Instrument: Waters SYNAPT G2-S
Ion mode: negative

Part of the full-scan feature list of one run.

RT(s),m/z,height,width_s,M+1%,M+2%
212,261.133,1.0e3,3,-,-
212,289.002,5.7e2,16,-,-
212,718.168,4.0e2,6,-,-
212,389.143,3.9e2,10,-,-
213,201.113,4.9e3,7,13,-
213,363.164,3.9e3,6,22,-
213,835.293,3.2e3,4,33,-
213,380.172,2.7e3,5,19,-
213,252.033,9.7e2,20,-,-
213,461.131,9.2e2,6,-,-
213,197.082,6.9e2,4,-,-
213,894.171,6.7e2,3,-,-
213,348.111,5.3e2,4,-,-
213,483.113,4.7e2,4,-,-
213,333.153,3.5e2,6,-,-
213,119.050,3.3e2,6,-,-
213,171.067,3.0e2,17,-,-
214,371.078,3.0e3,4,-,-
214,240.123,1.5e3,4,-,-
214,811.259,1.2e3,4,-,-
214,379.009,7.1e2,11,-,-
214,651.150,7.0e2,4,-,-
214,666.142,6.8e2,7,38,-
214,404.172,5.1e2,9,-,-
215,242.139,3.8e3,5,11,-
215,917.166,3.0e3,4,36,-
215,583.008,2.6e3,6,26,-
215,321.154,2.0e3,6,23,-
215,385.090,1.9e3,4,-,-
215,716.158,1.6e3,5,47,-
215,485.045,1.2e3,5,-,-
215,450.098,1.1e3,4,-,-
215,309.143,9.9e2,4,-,-
215,547.013,9.4e2,5,-,-
215,165.018,9.3e2,4,-,-
215,686.984,8.8e2,5,-,-
215,433.203,8.5e2,4,-,-
215,589.021,7.0e2,4,-,-
215,680.968,6.3e2,4,-,-
215,531.040,6.2e2,4,-,-
215,429.078,6.0e2,6,-,-
215,231.123,6.0e2,5,-,-
215,419.095,5.8e2,6,-,-
215,417.210,4.7e2,21,-,-
215,261.006,3.4e2,17,-,-
215,688.125,3.3e2,5,-,-
216,392.177,3.1e2,9,-,-
217,385.185,4.9e3,4,22,-
217,413.143,2.0e3,4,-,-
217,489.064,9.7e2,4,-,-
217,461.106,7.2e2,8,-,-
217,348.146,6.6e2,10,-,-
217,431.095,4.7e2,5,-,-
217,232.874,4.5e2,18,-,-
217,253.038,3.9e2,20,-,-
218,377.143,4.5e3,6,15,-
218,383.169,4.1e3,6,22,-
218,513.067,2.3e3,56,25,-
218,359.133,1.5e3,4,-,-
218,371.169,1.4e3,8,-,-
218,177.095,1.3e3,4,-,-
218,218.085,8.1e2,6,-,-
218,426.084,6.9e2,4,-,-
218,461.069,6.1e2,4,-,-
218,137.024,5.2e2,4,-,-
218,497.092,5.1e2,6,-,-
218,349.160,4.4e2,8,-,-
218,441.174,4.1e2,19,-,-
218,399.128,3.8e2,7,-,-
218,475.113,3.5e2,8,-,-
219,239.129,4.7e3,5,-,-
219,210.077,3.7e3,5,-,-
219,193.035,1.7e3,6,-,-
219,271.155,1.5e3,6,-,-
219,344.116,1.1e3,11,-,-
219,266.105,8.1e2,6,-,-
219,415.194,7.3e2,12,-,-
219,481.135,6.0e2,5,-,-
219,559.108,4.2e2,47,-,-
220,336.147,3.9e3,13,12,8
220,116.035,3.6e3,5,-,-
220,449.106,2.7e3,6,21,-
220,184.098,1.8e3,4,-,-
220,507.148,1.4e3,5,-,-
220,240.125,1.3e3,5,-,-
220,234.974,1.2e3,31,-,-
220,273.075,8.3e2,10,-,-
220,397.075,6.5e2,6,-,-
220,171.139,5.5e2,6,-,-
220,502.012,4.8e2,8,-,-
220,337.996,4.4e2,7,-,-
220,349.165,4.1e2,11,-,-
220,215.128,3.6e2,6,-,-
220,366.020,3.3e2,5,-,-
222,445.074,2.7e3,6,25,-
222,345.154,1.5e3,9,24,-
222,547.072,1.2e3,6,-,-
222,543.039,9.9e2,6,-,-
222,194.082,8.9e2,15,-,-
222,565.022,6.6e2,6,-,-
